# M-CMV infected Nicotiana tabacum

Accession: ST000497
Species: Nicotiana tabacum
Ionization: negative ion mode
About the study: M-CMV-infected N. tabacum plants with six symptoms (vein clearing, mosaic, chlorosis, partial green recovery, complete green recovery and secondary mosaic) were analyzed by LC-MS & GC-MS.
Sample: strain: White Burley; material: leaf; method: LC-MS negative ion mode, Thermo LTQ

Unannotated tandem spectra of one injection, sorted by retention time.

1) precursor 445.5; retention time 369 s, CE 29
strong (>30%): 313.4 415.4
medium (5-30%): 162.0 177.1 191.0 295.3 314.4 331.3 416.5 427.4 428.4
weak (<5%): 332.3

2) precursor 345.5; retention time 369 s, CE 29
strong (>30%): 313.3
medium (5-30%): 314.3 331.4 332.4

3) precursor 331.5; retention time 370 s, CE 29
strong (>30%): 313.3
medium (5-30%): 314.3 331.4

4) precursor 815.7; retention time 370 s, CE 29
strong (>30%): 537.4 559.2
medium (5-30%): 538.5 560.3
weak (<5%): 555.5 577.3

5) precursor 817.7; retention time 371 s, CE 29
strong (>30%): 537.3 538.3 559.4 561.4
medium (5-30%): 539.4 560.4 562.4 815.7
weak (<5%): 555.4

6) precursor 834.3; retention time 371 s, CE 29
strong (>30%): 671.5 697.6 700.8 742.8 756.6
medium (5-30%): 672.6 698.6 699.8 701.7 702.8 741.7 743.8 744.9 757.7

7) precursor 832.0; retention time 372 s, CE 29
strong (>30%): 699.7 700.8 741.8 742.8

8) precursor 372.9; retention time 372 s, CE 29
strong (>30%): 341.4
medium (5-30%): 355.3 359.3
weak (<5%): 331.3 342.4 354.1 356.2

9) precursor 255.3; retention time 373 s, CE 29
strong (>30%): 255.2
medium (5-30%): 237.3
weak (<5%): 238.2

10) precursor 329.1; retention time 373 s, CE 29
strong (>30%): 311.2
medium (5-30%): 255.2 285.3 310.2 312.3
weak (<5%): 275.4 283.1 293.3 297.3 298.2 313.3 329.4

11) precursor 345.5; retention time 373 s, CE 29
strong (>30%): 313.3
medium (5-30%): 314.3 331.3 332.4

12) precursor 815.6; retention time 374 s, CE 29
strong (>30%): 537.4 559.3
medium (5-30%): 538.5 560.3
weak (<5%): 555.5 577.3
